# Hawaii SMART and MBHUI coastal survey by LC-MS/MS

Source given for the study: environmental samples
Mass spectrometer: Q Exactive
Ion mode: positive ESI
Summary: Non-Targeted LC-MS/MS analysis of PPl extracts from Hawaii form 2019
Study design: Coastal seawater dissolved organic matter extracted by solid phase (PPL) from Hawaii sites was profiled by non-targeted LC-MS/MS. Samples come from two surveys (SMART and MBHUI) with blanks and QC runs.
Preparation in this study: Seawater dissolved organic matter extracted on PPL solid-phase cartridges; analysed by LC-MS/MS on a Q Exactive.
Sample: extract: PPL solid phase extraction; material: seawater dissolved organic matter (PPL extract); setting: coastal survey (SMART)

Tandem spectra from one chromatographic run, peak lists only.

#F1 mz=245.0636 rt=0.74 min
80.9485, 5 / 82.9454, 4 / 110.0604, 2 / 137.0710, 12 / 150.0786, 6 / 151.0867, 6 / 155.0816, 2 / 163.0867, 4 / 168.0893, 3 / 170.0814, 4 / 181.0978, 2 / 184.0844, 6 / 185.0916, 2 / 186.1000, 100 / 197.0920, 7 / 199.1079, 7 / 209.0922, 21 / 227.1030, 7 / 230.0898, 66 / 245.0629, 20

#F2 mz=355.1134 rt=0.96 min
81.0340, 8 / 85.0291, 9 / 110.0606, 8 / 111.0446, 10 / 152.0711, 11 / 220.0958, 10 / 230.0810, 11 / 247.1073, 13 / 248.0927, 12 / 273.0869, 9 / 274.0746, 8 / 275.1031, 15 / 281.1145, 11 / 291.0508, 10 / 291.0960, 23 / 292.0816, 12 / 293.1141, 13 / 295.0934, 8 / 309.1092, 29 / 310.0925, 9 / 319.0926, 30 / 319.1284, 11 / 320.0770, 9 / 337.1029, 87 / 337.1414, 27 / 338.0900, 18 / 338.1285, 11 / 355.1118, 100

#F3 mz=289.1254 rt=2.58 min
157.0836, 8 / 231.0840, 100 / 289.1245, 75

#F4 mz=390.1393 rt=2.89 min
173.0965, 17 / 191.0698, 17 / 201.0908, 17 / 203.0706, 18 / 217.0859, 31 / 221.0809, 20 / 227.1068, 17 / 235.0973, 21 / 245.0806, 24 / 247.0964, 20 / 249.0755, 23 / 263.0924, 37 / 273.0766, 19 / 273.1132, 22 / 281.1022, 35 / 291.0865, 55 / 291.1215, 19 / 309.0971, 92 / 309.1336, 20 / 319.0814, 43 / 319.1180, 21 / 327.1050, 38 / 337.0916, 78 / 337.1283, 32 / 355.1022, 100 / 355.1396, 20 / 372.1511, 20 / 373.1134, 25

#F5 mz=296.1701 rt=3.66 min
87.0446, 38 / 89.0603, 44 / 101.0600, 4 / 103.0394, 100 / 103.0758, 8 / 131.0704, 30 / 133.0861, 18 / 147.0654, 12 / 162.1026, 15 / 163.0968, 6 / 165.1122, 4 / 175.0967, 15 / 177.1135, 10 / 191.0912, 9 / 195.1135, 3 / 204.1029, 2 / 232.0965, 3 / 232.1326, 3 / 250.1066, 5 / 250.1450, 2 / 251.1495, 10 / 260.0941, 3 / 269.1595, 8 / 278.1037, 8 / 278.1394, 9 / 278.1801, 2 / 279.0896, 2 / 279.1446, 22

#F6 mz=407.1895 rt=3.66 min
95.0494, 1 / 95.0861, 1 / 143.0856, 1 / 151.0753, 1 / 157.1013, 1 / 197.0965, 1 / 213.1280, 1 / 217.0860, 1 / 223.1130, 1 / 227.1065, 1 / 239.1072, 1 / 241.1235, 1 / 255.1016, 1 / 269.1168, 2 / 297.1132, 1 / 299.1322, 1 / 300.1108, 1 / 315.1252, 2 / 325.1066, 1 / 325.1402, 1 / 343.1217, 2 / 345.1325, 1 / 349.1831, 26 / 361.1322, 2 / 371.1179, 2 / 389.1244, 5 / 389.1677, 2 / 407.1877, 100

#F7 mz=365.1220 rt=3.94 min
105.0702, 11 / 157.1011, 10 / 159.0807, 11 / 173.0964, 11 / 187.1119, 12 / 199.1116, 12 / 201.0909, 11 / 203.1072, 10 / 213.0911, 14 / 213.1266, 12 / 227.1060, 19 / 231.1019, 10 / 241.1225, 10 / 245.1176, 11 / 255.1020, 12 / 255.1389, 15 / 273.1101, 14 / 283.1329, 14 / 301.1112, 20 / 301.1413, 19 / 311.1284, 11 / 319.1206, 20 / 319.1591, 11 / 329.1033, 12 / 329.1418, 17 / 347.1130, 32 / 347.1543, 27 / 365.1216, 100

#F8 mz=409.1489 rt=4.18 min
95.0498, 14 / 137.0600, 13 / 145.1012, 13 / 173.0967, 13 / 177.0919, 12 / 199.1126, 12 / 201.0914, 14 / 203.1074, 14 / 211.1124, 12 / 215.1075, 11 / 227.1070, 15 / 241.1226, 15 / 257.1181, 15 / 271.1337, 12 / 281.1172, 15 / 299.1294, 22 / 303.1234, 11 / 309.1123, 16 / 309.1494, 12 / 327.1239, 26 / 345.1348, 34 / 355.1186, 11 / 363.1499, 12 / 373.1293, 24 / 374.1270, 13 / 391.1391, 40 / 392.1390, 16 / 409.1476, 100

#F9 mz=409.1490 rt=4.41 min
83.0501, 13 / 93.0706, 14 / 95.0497, 17 / 109.0653, 15 / 123.0805, 14 / 157.1015, 16 / 161.0965, 15 / 189.0917, 13 / 213.0912, 13 / 227.1072, 13 / 229.1233, 18 / 239.1073, 14 / 255.1382, 14 / 257.1171, 15 / 271.1325, 14 / 285.1119, 16 / 299.1261, 20 / 303.1241, 14 / 317.1386, 14 / 327.1235, 21 / 327.1596, 17 / 345.1345, 33 / 355.1552, 18 / 363.1436, 20 / 373.1259, 26 / 391.1373, 44 / 392.1388, 14 / 409.1476, 100

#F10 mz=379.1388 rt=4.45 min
109.0652, 11 / 145.1015, 10 / 157.1019, 13 / 161.0962, 11 / 171.1169, 12 / 189.0912, 11 / 199.1113, 13 / 201.0912, 14 / 213.0913, 10 / 215.1068, 11 / 225.1275, 11 / 227.1072, 11 / 241.1231, 13 / 245.1182, 10 / 269.1176, 17 / 269.1518, 15 / 287.1292, 14 / 297.1124, 13 / 297.1486, 18 / 301.1133, 16 / 315.1234, 25 / 315.1601, 17 / 333.1354, 21 / 343.1189, 14 / 343.1568, 14 / 361.1253, 24 / 361.1712, 24 / 379.1373, 100

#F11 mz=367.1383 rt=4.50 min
95.0495, 18 / 109.0652, 19 / 135.0805, 19 / 161.0963, 17 / 171.1171, 18 / 173.0958, 21 / 175.0758, 18 / 185.0961, 21 / 187.1120, 22 / 189.0907, 17 / 201.1274, 19 / 215.1070, 25 / 229.1231, 24 / 243.1015, 25 / 243.1377, 17 / 257.1169, 32 / 261.1125, 17 / 275.1281, 20 / 285.1125, 29 / 285.1483, 22 / 303.1233, 47 / 303.1592, 22 / 321.1340, 31 / 331.1178, 32 / 331.1547, 29 / 349.1295, 43 / 349.1703, 24 / 367.1361, 100

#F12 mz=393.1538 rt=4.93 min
99.0445, 16 / 107.0861, 11 / 109.0652, 11 / 119.0858, 10 / 121.0652, 11 / 123.0808, 10 / 163.0753, 10 / 173.0965, 11 / 185.0962, 11 / 189.0913, 10 / 213.0918, 11 / 227.1063, 13 / 241.1223, 12 / 255.1372, 10 / 269.1176, 11 / 283.1328, 13 / 283.1693, 12 / 287.1284, 15 / 301.1440, 16 / 311.1282, 12 / 311.1643, 13 / 329.1393, 21 / 347.1455, 19 / 357.1336, 19 / 357.1642, 15 / 375.1443, 34 / 375.1896, 14 / 393.1529, 100

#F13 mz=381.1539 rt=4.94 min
107.0859, 24 / 109.0651, 24 / 119.0858, 29 / 123.0811, 22 / 157.1014, 26 / 171.1169, 22 / 173.0955, 33 / 187.1116, 23 / 211.1122, 25 / 229.1220, 32 / 243.1386, 28 / 253.1237, 22 / 257.1168, 32 / 271.1335, 39 / 275.1276, 22 / 289.1435, 23 / 299.1280, 50 / 299.1646, 27 / 303.1244, 23 / 317.1385, 49 / 317.1747, 22 / 327.1230, 22 / 335.1498, 32 / 345.1330, 57 / 345.1707, 37 / 363.1399, 66 / 363.1885, 28 / 381.1519, 100

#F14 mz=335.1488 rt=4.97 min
81.0705, 11 / 107.0860, 12 / 119.0856, 11 / 121.0647, 11 / 145.1012, 10 / 157.1014, 11 / 159.0795, 10 / 171.1168, 13 / 173.0960, 11 / 173.1321, 11 / 183.1170, 14 / 189.0900, 10 / 197.1327, 11 / 211.1120, 13 / 215.1049, 11 / 225.1275, 10 / 229.1213, 18 / 243.1015, 11 / 243.1376, 17 / 253.1227, 10 / 271.1337, 22 / 289.1452, 14 / 299.1288, 18 / 299.1650, 14 / 317.1014, 15 / 317.1400, 30 / 317.1763, 14 / 335.1475, 100

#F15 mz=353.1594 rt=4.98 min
109.0653, 27 / 119.0858, 20 / 123.0806, 20 / 131.0704, 18 / 145.1012, 23 / 157.1011, 25 / 159.0802, 19 / 159.1168, 23 / 171.1169, 21 / 173.0961, 26 / 185.0964, 19 / 187.1115, 19 / 201.1272, 18 / 203.1067, 18 / 215.1071, 27 / 229.1222, 21 / 243.1384, 36 / 271.0970, 18 / 271.1331, 40 / 289.1075, 24 / 289.1439, 47 / 299.1278, 20 / 307.1550, 25 / 317.1387, 41 / 335.1116, 20 / 335.1492, 56 / 336.1490, 18 / 353.1571, 100

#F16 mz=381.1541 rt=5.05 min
95.0861, 20 / 109.0651, 23 / 119.0857, 24 / 133.1012, 20 / 145.1013, 23 / 159.1169, 21 / 171.1170, 21 / 173.0964, 24 / 187.1116, 25 / 215.1075, 19 / 229.1231, 27 / 243.1378, 22 / 253.1230, 21 / 257.1172, 28 / 271.1335, 29 / 289.1442, 24 / 299.1283, 43 / 299.1644, 23 / 303.1238, 22 / 317.1389, 50 / 317.1754, 21 / 327.1230, 21 / 335.1476, 30 / 345.1331, 32 / 345.1687, 28 / 363.1405, 46 / 363.1851, 34 / 381.1520, 100

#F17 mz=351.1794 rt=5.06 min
107.0860, 5 / 109.0652, 7 / 119.0861, 5 / 135.0806, 5 / 143.0857, 5 / 157.1011, 5 / 159.1174, 5 / 171.1168, 6 / 173.0964, 5 / 175.1124, 5 / 185.1329, 5 / 199.1113, 5 / 203.1069, 5 / 213.1276, 5 / 227.1074, 5 / 241.1223, 8 / 243.1382, 5 / 245.1173, 8 / 259.1328, 6 / 269.1177, 8 / 287.1287, 11 / 287.1649, 7 / 305.1387, 8 / 315.1231, 9 / 315.1593, 8 / 333.1340, 12 / 333.1701, 12 / 351.1786, 100

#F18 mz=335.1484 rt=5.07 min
93.0705, 10 / 107.0860, 15 / 109.0652, 12 / 119.0859, 13 / 143.0859, 11 / 145.1013, 13 / 157.1014, 13 / 159.0808, 12 / 161.0962, 11 / 171.1171, 13 / 173.0962, 11 / 183.1171, 10 / 187.1117, 14 / 211.1122, 11 / 215.1060, 10 / 225.1274, 12 / 229.1207, 15 / 243.1375, 17 / 253.1239, 13 / 257.1164, 12 / 271.1335, 25 / 275.1289, 15 / 289.1443, 21 / 299.1289, 13 / 299.1652, 12 / 317.1398, 28 / 317.1765, 14 / 335.1478, 100

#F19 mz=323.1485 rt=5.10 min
93.0703, 13 / 107.0859, 11 / 119.0858, 12 / 123.0804, 12 / 131.0707, 13 / 131.0856, 11 / 145.1014, 13 / 157.1010, 13 / 159.1170, 13 / 171.1169, 13 / 175.1116, 14 / 189.0910, 13 / 189.1275, 12 / 199.1122, 16 / 203.1066, 15 / 213.1278, 14 / 217.1222, 18 / 231.1372, 14 / 241.1224, 15 / 245.1167, 12 / 259.1335, 28 / 263.1273, 12 / 277.1439, 16 / 287.1279, 21 / 287.1651, 13 / 305.1386, 33 / 305.1766, 14 / 323.1475, 100

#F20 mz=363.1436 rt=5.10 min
99.0446, 9 / 105.0703, 9 / 107.0859, 11 / 119.0854, 12 / 143.0861, 9 / 147.0807, 10 / 157.1012, 10 / 159.0798, 10 / 159.1171, 9 / 161.0964, 9 / 171.1169, 10 / 173.0959, 10 / 183.1170, 11 / 229.1214, 11 / 239.1067, 9 / 253.1225, 13 / 257.1157, 11 / 271.1338, 15 / 285.1124, 10 / 299.1287, 16 / 299.1646, 15 / 301.1425, 11 / 317.1392, 23 / 327.1237, 9 / 327.1597, 15 / 345.1336, 25 / 345.1705, 25 / 363.1419, 100

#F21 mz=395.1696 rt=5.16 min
93.0704, 18 / 95.0497, 18 / 107.0859, 18 / 109.0654, 19 / 119.0860, 17 / 123.0807, 17 / 135.0806, 15 / 145.1017, 18 / 157.1015, 18 / 189.0916, 18 / 199.1122, 18 / 201.0913, 16 / 225.1280, 17 / 227.1071, 17 / 243.1388, 20 / 267.1393, 19 / 271.1331, 21 / 285.1487, 28 / 289.1440, 21 / 313.1435, 29 / 331.1544, 39 / 341.1385, 18 / 349.1646, 16 / 359.1501, 29 / 360.1496, 16 / 377.1588, 48 / 378.1608, 19 / 395.1677, 100

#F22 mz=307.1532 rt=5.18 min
105.0702, 7 / 107.0859, 10 / 119.0858, 8 / 131.0492, 15 / 133.1014, 7 / 135.0807, 8 / 137.0595, 7 / 145.1012, 11 / 147.0804, 7 / 159.1169, 13 / 163.0751, 8 / 173.0960, 7 / 173.1320, 7 / 175.0754, 6 / 187.1115, 11 / 201.1269, 8 / 205.1224, 12 / 215.1062, 8 / 229.1220, 7 / 233.1164, 8 / 243.1002, 7 / 243.1369, 8 / 261.1494, 8 / 271.1334, 10 / 271.1664, 7 / 289.1078, 7 / 289.1436, 25 / 307.1524, 100

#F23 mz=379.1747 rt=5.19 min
99.0444, 17 / 105.0705, 14 / 107.0859, 12 / 109.0654, 14 / 119.0860, 13 / 133.1015, 12 / 135.0807, 15 / 157.1010, 14 / 159.0805, 13 / 161.0957, 13 / 171.1173, 12 / 211.1124, 12 / 227.1078, 13 / 227.1429, 12 / 255.1381, 19 / 269.1188, 17 / 269.1526, 17 / 273.1116, 13 / 297.1489, 27 / 315.1234, 21 / 315.1598, 26 / 333.1304, 17 / 333.1703, 12 / 343.1165, 12 / 343.1546, 26 / 361.1273, 24 / 361.1662, 39 / 379.1738, 100

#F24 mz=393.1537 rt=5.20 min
87.0447, 29 / 89.0602, 27 / 95.0496, 7 / 99.0446, 8 / 103.0394, 100 / 103.0759, 18 / 119.0860, 8 / 131.0703, 7 / 133.0859, 21 / 135.0804, 7 / 147.0650, 8 / 171.1162, 8 / 173.0965, 7 / 187.1120, 7 / 227.1070, 8 / 255.1391, 7 / 269.1185, 7 / 269.1537, 7 / 283.1326, 8 / 301.1432, 7 / 311.1277, 8 / 329.1392, 14 / 329.1753, 7 / 347.1495, 13 / 357.1293, 11 / 375.1400, 20 / 375.1894, 11 / 393.1520, 67

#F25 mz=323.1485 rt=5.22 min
93.0703, 12 / 105.0702, 11 / 109.0653, 11 / 119.0858, 14 / 123.0809, 13 / 131.0707, 14 / 131.0853, 12 / 133.1012, 14 / 145.1012, 14 / 159.1169, 12 / 161.0960, 16 / 171.1167, 17 / 173.0957, 12 / 185.0966, 12 / 199.1115, 14 / 203.1070, 15 / 213.1274, 13 / 217.1223, 19 / 231.1013, 11 / 231.1379, 18 / 241.1223, 15 / 259.1331, 28 / 277.1438, 17 / 287.1282, 24 / 287.1644, 12 / 305.1383, 35 / 305.1755, 21 / 323.1476, 100

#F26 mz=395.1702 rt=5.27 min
95.0861, 21 / 105.0706, 17 / 107.0858, 18 / 109.0653, 22 / 119.0858, 16 / 123.0808, 17 / 133.1014, 17 / 145.1011, 23 / 163.0753, 16 / 171.1169, 22 / 201.0914, 18 / 201.1278, 18 / 225.1280, 21 / 227.1069, 16 / 229.1216, 18 / 243.1384, 17 / 257.1177, 17 / 267.1385, 17 / 271.1335, 19 / 285.1486, 25 / 313.1432, 36 / 317.1385, 17 / 331.1544, 46 / 341.1384, 18 / 349.1652, 20 / 359.1497, 35 / 377.1595, 55 / 395.1675, 100

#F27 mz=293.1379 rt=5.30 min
83.0497, 14 / 95.0860, 14 / 99.0443, 16 / 105.0703, 15 / 107.0859, 19 / 109.0652, 14 / 119.0858, 14 / 121.0650, 15 / 131.0853, 13 / 133.1012, 16 / 135.0806, 18 / 145.1011, 25 / 159.1165, 22 / 161.0960, 17 / 169.1006, 15 / 173.0961, 26 / 187.1119, 32 / 201.1271, 21 / 205.1219, 16 / 215.1064, 21 / 229.1221, 40 / 233.1157, 20 / 247.1315, 29 / 257.1163, 20 / 275.0919, 14 / 275.1282, 38 / 275.1645, 21 / 293.1372, 100

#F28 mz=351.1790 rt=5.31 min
93.0702, 6 / 107.0859, 8 / 109.0648, 6 / 119.0859, 6 / 123.0806, 7 / 135.0808, 7 / 145.1011, 9 / 157.1012, 8 / 159.1164, 8 / 161.0963, 6 / 171.1165, 7 / 173.0963, 8 / 175.0757, 6 / 199.1120, 7 / 213.1269, 7 / 227.1072, 7 / 241.1218, 9 / 245.1167, 7 / 269.1189, 7 / 269.1533, 7 / 287.1283, 14 / 287.1643, 9 / 305.1383, 10 / 315.1223, 7 / 315.1592, 12 / 333.1327, 17 / 333.1696, 16 / 351.1786, 100

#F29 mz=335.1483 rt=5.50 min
81.0705, 15 / 107.0858, 13 / 109.0652, 13 / 119.0856, 15 / 133.1012, 11 / 145.1013, 13 / 157.1010, 12 / 159.1169, 11 / 173.0962, 11 / 183.1171, 11 / 187.1113, 13 / 197.1325, 11 / 201.1271, 12 / 211.1120, 14 / 215.1073, 11 / 225.1276, 13 / 229.1226, 17 / 243.1376, 18 / 253.1230, 12 / 271.1331, 28 / 271.1694, 14 / 275.1281, 11 / 289.1438, 23 / 299.1285, 15 / 299.1595, 14 / 317.1386, 35 / 317.1752, 21 / 335.1474, 100

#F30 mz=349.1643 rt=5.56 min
81.0704, 16 / 89.0602, 47 / 105.0705, 16 / 107.0858, 18 / 119.0857, 17 / 133.0859, 28 / 133.1008, 18 / 145.1012, 21 / 157.1012, 17 / 161.0961, 18 / 173.0957, 16 / 183.1163, 18 / 229.1224, 15 / 239.1437, 19 / 243.1375, 23 / 257.1526, 16 / 267.1380, 17 / 285.1121, 17 / 285.1485, 33 / 289.1438, 15 / 303.1227, 16 / 303.1597, 23 / 313.1433, 23 / 313.1801, 18 / 331.1166, 20 / 331.1545, 39 / 331.1932, 15 / 349.1635, 100

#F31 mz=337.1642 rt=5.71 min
81.0704, 16 / 93.0704, 16 / 95.0859, 21 / 99.0446, 17 / 107.0860, 16 / 109.0652, 19 / 119.0858, 16 / 131.0706, 18 / 133.1014, 16 / 145.1011, 18 / 157.1011, 19 / 159.1168, 20 / 171.1170, 19 / 173.0964, 16 / 175.1113, 17 / 185.1325, 16 / 203.1065, 16 / 213.1279, 20 / 217.1209, 17 / 227.1432, 17 / 231.1383, 19 / 255.1386, 25 / 259.1329, 19 / 273.1484, 39 / 291.1588, 25 / 301.1434, 38 / 319.1541, 54 / 337.1630, 100

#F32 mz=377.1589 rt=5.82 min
81.0705, 8 / 93.0705, 8 / 95.0860, 9 / 99.0444, 11 / 107.0860, 8 / 109.0653, 8 / 119.0858, 8 / 131.0857, 7 / 133.1014, 7 / 135.0807, 10 / 145.1015, 8 / 157.1013, 8 / 225.1273, 9 / 239.1436, 8 / 243.1385, 7 / 271.1335, 7 / 285.1492, 12 / 295.1331, 9 / 299.1285, 7 / 313.1436, 18 / 313.1805, 9 / 315.1583, 7 / 331.1538, 12 / 341.1370, 11 / 341.1759, 10 / 359.1478, 21 / 359.1863, 16 / 377.1570, 100

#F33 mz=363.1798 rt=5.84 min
95.0864, 12 / 99.0446, 11 / 107.0859, 13 / 119.0857, 12 / 123.0801, 11 / 135.0803, 12 / 143.0858, 10 / 145.1012, 11 / 157.1012, 13 / 161.0958, 11 / 171.1166, 11 / 183.1163, 11 / 203.1071, 11 / 229.1221, 12 / 239.1067, 11 / 239.1440, 12 / 257.1527, 12 / 271.1321, 13 / 281.1535, 15 / 285.1488, 13 / 299.1282, 14 / 299.1640, 26 / 317.1372, 15 / 317.1753, 16 / 327.1592, 21 / 345.1314, 20 / 345.1700, 39 / 363.1786, 100

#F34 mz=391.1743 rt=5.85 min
89.0602, 6 / 93.0704, 7 / 95.0496, 7 / 99.0446, 6 / 107.0860, 8 / 109.0653, 10 / 119.0862, 9 / 123.0807, 7 / 131.0856, 7 / 133.1013, 6 / 135.0807, 8 / 145.1014, 7 / 149.0234, 100 / 157.1010, 9 / 161.0963, 7 / 167.0339, 7 / 177.0910, 6 / 199.1121, 6 / 285.1482, 7 / 309.1487, 7 / 327.1600, 11 / 329.1751, 7 / 345.1704, 7 / 355.1510, 10 / 355.1945, 9 / 373.1642, 20 / 373.2020, 8 / 391.1729, 73

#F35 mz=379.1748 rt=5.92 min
93.0706, 17 / 95.0497, 14 / 99.0444, 16 / 107.0858, 15 / 109.0650, 16 / 119.0858, 16 / 121.1014, 15 / 123.0808, 14 / 131.0857, 13 / 133.1010, 14 / 145.1009, 16 / 161.0965, 14 / 177.0908, 14 / 199.1116, 14 / 203.1062, 14 / 227.1436, 18 / 233.0802, 19 / 255.1376, 18 / 287.1650, 17 / 297.1484, 30 / 301.1435, 15 / 315.1595, 31 / 319.1539, 13 / 333.1695, 16 / 343.1534, 25 / 361.1642, 42 / 361.2017, 14 / 379.1737, 100

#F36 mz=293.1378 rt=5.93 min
81.0706, 12 / 85.0652, 11 / 89.0602, 17 / 101.0601, 15 / 105.0702, 11 / 107.0861, 12 / 109.0652, 11 / 119.0857, 13 / 121.1013, 11 / 123.0807, 12 / 133.0861, 12 / 133.1013, 12 / 145.1012, 16 / 147.0804, 13 / 159.1167, 17 / 173.1324, 11 / 187.1118, 18 / 201.1276, 16 / 205.1220, 13 / 215.1064, 15 / 229.1221, 25 / 233.1166, 19 / 247.1326, 22 / 257.1170, 17 / 257.1519, 11 / 275.1282, 31 / 275.1639, 19 / 293.1370, 100

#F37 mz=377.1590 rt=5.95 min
93.0704, 9 / 95.0859, 7 / 99.0444, 13 / 105.0702, 8 / 107.0856, 8 / 109.0652, 8 / 119.0857, 8 / 123.0807, 7 / 135.0806, 7 / 143.0855, 7 / 147.0440, 11 / 161.0963, 8 / 171.1171, 7 / 173.0952, 9 / 225.1272, 7 / 229.1226, 8 / 253.1227, 7 / 267.1378, 7 / 285.1487, 9 / 299.1647, 7 / 313.1431, 16 / 313.1797, 8 / 331.1540, 9 / 341.1381, 8 / 341.1742, 11 / 359.1473, 18 / 359.1856, 14 / 377.1567, 100

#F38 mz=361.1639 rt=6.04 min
95.0495, 6 / 95.0859, 7 / 99.0444, 6 / 107.0860, 8 / 119.0857, 7 / 121.0652, 6 / 131.0495, 9 / 135.0804, 8 / 145.1015, 8 / 149.0595, 6 / 157.1010, 8 / 161.0962, 6 / 189.0912, 7 / 209.1330, 6 / 213.1275, 7 / 223.1125, 7 / 255.1377, 6 / 269.1540, 9 / 279.1393, 6 / 297.1485, 15 / 297.1847, 7 / 301.8998, 9 / 315.1589, 13 / 325.1439, 7 / 343.1172, 7 / 343.1542, 21 / 343.1909, 9 / 361.1631, 100

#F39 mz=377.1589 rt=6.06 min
81.0707, 9 / 83.0498, 9 / 93.0705, 11 / 95.0861, 9 / 99.0446, 7 / 107.0859, 11 / 123.0808, 8 / 129.0549, 8 / 133.1010, 9 / 135.0805, 9 / 145.1012, 10 / 147.0441, 8 / 167.1431, 11 / 173.0967, 8 / 183.1175, 8 / 225.1283, 8 / 239.1650, 7 / 253.1238, 10 / 267.1385, 9 / 285.1490, 9 / 295.1333, 9 / 313.1439, 15 / 313.1808, 10 / 331.1545, 13 / 341.1757, 13 / 359.1458, 19 / 359.1855, 14 / 377.1572, 100

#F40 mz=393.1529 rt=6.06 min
93.0704, 8 / 95.0500, 8 / 95.0863, 11 / 99.0446, 8 / 105.0702, 9 / 107.0862, 10 / 109.0652, 14 / 119.0857, 10 / 123.0810, 8 / 145.1010, 9 / 157.1018, 8 / 159.0803, 8 / 159.1175, 8 / 171.1171, 9 / 173.0962, 9 / 187.1122, 8 / 213.1276, 8 / 233.0788, 8 / 239.1436, 8 / 255.1384, 8 / 269.1543, 8 / 283.1690, 8 / 311.1646, 12 / 329.1742, 13 / 357.1698, 12 / 375.1354, 11 / 375.1800, 19 / 393.1515, 100

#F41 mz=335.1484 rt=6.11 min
95.0496, 12 / 99.0446, 16 / 107.0860, 15 / 109.0653, 13 / 119.0861, 12 / 123.0806, 11 / 131.0492, 13 / 131.0858, 13 / 149.0963, 16 / 151.0755, 19 / 157.1012, 12 / 161.0601, 17 / 163.0755, 11 / 171.1168, 12 / 175.0755, 13 / 189.0911, 14 / 229.1229, 14 / 243.1378, 17 / 257.1169, 17 / 271.1337, 17 / 271.1676, 15 / 275.1281, 23 / 289.1438, 15 / 299.1281, 16 / 299.1644, 15 / 317.1383, 32 / 317.1747, 18 / 335.1471, 100

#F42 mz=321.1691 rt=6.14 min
87.0447, 11 / 95.0861, 9 / 107.0859, 10 / 109.0653, 8 / 119.0858, 10 / 121.1014, 8 / 131.0854, 8 / 133.1013, 10 / 135.0806, 8 / 145.1015, 11 / 157.1013, 10 / 159.1167, 9 / 161.0960, 8 / 171.1167, 9 / 173.0961, 9 / 197.1327, 8 / 201.1274, 10 / 215.1431, 10 / 243.1372, 13 / 257.1181, 13 / 257.1542, 18 / 261.1482, 8 / 275.1287, 9 / 275.1642, 14 / 285.1489, 17 / 303.1234, 9 / 303.1594, 31 / 321.1686, 100

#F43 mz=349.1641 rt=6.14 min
81.0706, 15 / 93.0705, 12 / 95.0498, 12 / 107.0860, 16 / 119.0859, 17 / 123.0807, 20 / 133.1011, 13 / 145.1012, 15 / 149.0963, 13 / 157.1013, 13 / 159.1167, 12 / 161.0961, 15 / 171.1166, 12 / 187.1123, 12 / 215.1067, 13 / 229.1220, 13 / 243.1380, 13 / 257.1537, 16 / 267.1379, 16 / 271.1333, 14 / 285.1491, 29 / 285.1848, 12 / 303.1591, 19 / 313.1435, 17 / 313.1801, 18 / 331.1543, 31 / 331.1902, 18 / 349.1629, 100

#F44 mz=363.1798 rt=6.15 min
81.0704, 10 / 83.0497, 10 / 87.0446, 17 / 93.0705, 14 / 107.0861, 11 / 109.0649, 10 / 119.0856, 11 / 123.0809, 10 / 133.1015, 10 / 135.0806, 10 / 143.0858, 12 / 145.1011, 11 / 149.0961, 10 / 157.1013, 15 / 171.1170, 11 / 199.1117, 11 / 225.1281, 11 / 229.1226, 10 / 257.1537, 11 / 271.1693, 11 / 281.1537, 13 / 299.1645, 26 / 317.1383, 10 / 317.1746, 15 / 327.1591, 18 / 345.1321, 12 / 345.1703, 34 / 363.1786, 100

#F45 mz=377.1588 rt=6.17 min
93.0704, 10 / 95.0497, 11 / 95.0860, 10 / 109.0651, 11 / 109.1016, 9 / 119.0859, 12 / 121.0650, 9 / 121.1015, 9 / 123.0805, 12 / 135.0805, 11 / 145.1012, 13 / 157.1015, 11 / 171.1169, 11 / 173.0964, 9 / 211.1482, 9 / 225.1267, 11 / 267.1382, 10 / 285.1487, 11 / 295.1330, 9 / 295.1691, 10 / 313.1433, 15 / 313.1802, 15 / 331.1539, 14 / 341.1368, 10 / 341.1753, 17 / 359.1467, 25 / 359.1818, 18 / 377.1567, 100

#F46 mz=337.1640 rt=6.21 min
93.0706, 15 / 95.0859, 15 / 107.0859, 21 / 109.0652, 15 / 119.0861, 18 / 123.0807, 15 / 133.1011, 15 / 135.0805, 16 / 143.0857, 14 / 145.1012, 16 / 157.1009, 18 / 159.1171, 15 / 161.0966, 15 / 185.1329, 18 / 213.1267, 14 / 227.1431, 16 / 231.1380, 20 / 245.1541, 22 / 255.1382, 22 / 259.1329, 19 / 273.1491, 43 / 277.1442, 15 / 291.1597, 22 / 301.1442, 29 / 301.1805, 19 / 319.1538, 46 / 319.1905, 20 / 337.1635, 100

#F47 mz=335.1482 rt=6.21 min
95.0861, 13 / 99.0445, 12 / 105.0703, 12 / 107.0861, 13 / 109.0653, 11 / 119.0860, 12 / 123.0806, 13 / 133.1015, 13 / 135.0806, 11 / 145.1015, 15 / 149.0964, 21 / 151.0756, 12 / 157.1013, 11 / 159.1171, 13 / 161.0963, 13 / 171.1167, 13 / 175.1119, 14 / 215.1064, 11 / 229.1224, 17 / 243.1379, 16 / 271.1361, 18 / 271.1674, 20 / 275.1285, 18 / 289.1438, 22 / 299.1649, 17 / 317.1385, 26 / 317.1751, 26 / 335.1473, 100

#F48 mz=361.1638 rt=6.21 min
81.0705, 8 / 95.0863, 7 / 105.0704, 6 / 107.0859, 6 / 119.0861, 7 / 121.0652, 7 / 121.1015, 5 / 131.0496, 14 / 133.1013, 7 / 135.0808, 7 / 145.1013, 6 / 157.1016, 7 / 159.1174, 6 / 161.0961, 6 / 171.1172, 6 / 173.0964, 6 / 183.1175, 6 / 255.1386, 6 / 269.1542, 8 / 283.1333, 7 / 297.1488, 10 / 297.1860, 8 / 315.1595, 13 / 325.1435, 10 / 325.1802, 6 / 343.1538, 23 / 343.1920, 8 / 361.1632, 100

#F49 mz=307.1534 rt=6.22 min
81.0706, 10 / 95.0861, 9 / 101.0601, 17 / 107.0858, 10 / 109.0651, 9 / 119.0857, 10 / 131.0856, 10 / 133.1014, 10 / 145.1012, 9 / 149.0961, 8 / 159.1170, 11 / 161.0963, 9 / 173.0955, 9 / 173.1327, 8 / 187.1120, 12 / 201.1273, 13 / 215.1427, 10 / 225.1285, 9 / 229.1231, 10 / 243.1376, 19 / 247.1327, 11 / 261.1484, 19 / 271.1332, 14 / 271.1680, 13 / 289.1072, 9 / 289.1435, 25 / 289.1798, 13 / 307.1524, 100

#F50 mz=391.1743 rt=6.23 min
83.0497, 6 / 93.0704, 7 / 95.0860, 7 / 105.0704, 7 / 107.0861, 7 / 121.1013, 6 / 131.0859, 6 / 133.1015, 7 / 135.0806, 8 / 145.1012, 8 / 149.0234, 100 / 157.1016, 6 / 159.0807, 6 / 167.0344, 8 / 173.0967, 6 / 209.1333, 6 / 267.1382, 6 / 281.1537, 6 / 285.1487, 7 / 309.1487, 6 / 327.1599, 11 / 329.1734, 6 / 345.1706, 8 / 355.1542, 8 / 355.1920, 6 / 373.1611, 17 / 373.2088, 11 / 391.1736, 79

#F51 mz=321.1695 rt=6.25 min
93.0704, 8 / 95.0496, 8 / 95.0862, 10 / 107.0860, 12 / 109.0651, 9 / 119.0855, 10 / 121.1016, 8 / 133.1012, 10 / 135.0806, 9 / 145.1013, 10 / 149.0962, 8 / 157.1015, 10 / 159.0807, 11 / 159.1169, 12 / 171.1171, 10 / 173.0959, 8 / 201.1282, 8 / 215.1068, 10 / 229.1225, 9 / 243.1376, 10 / 257.1170, 12 / 257.1539, 21 / 261.1475, 11 / 275.1650, 18 / 285.1493, 18 / 303.1228, 14 / 303.1596, 35 / 321.1685, 100
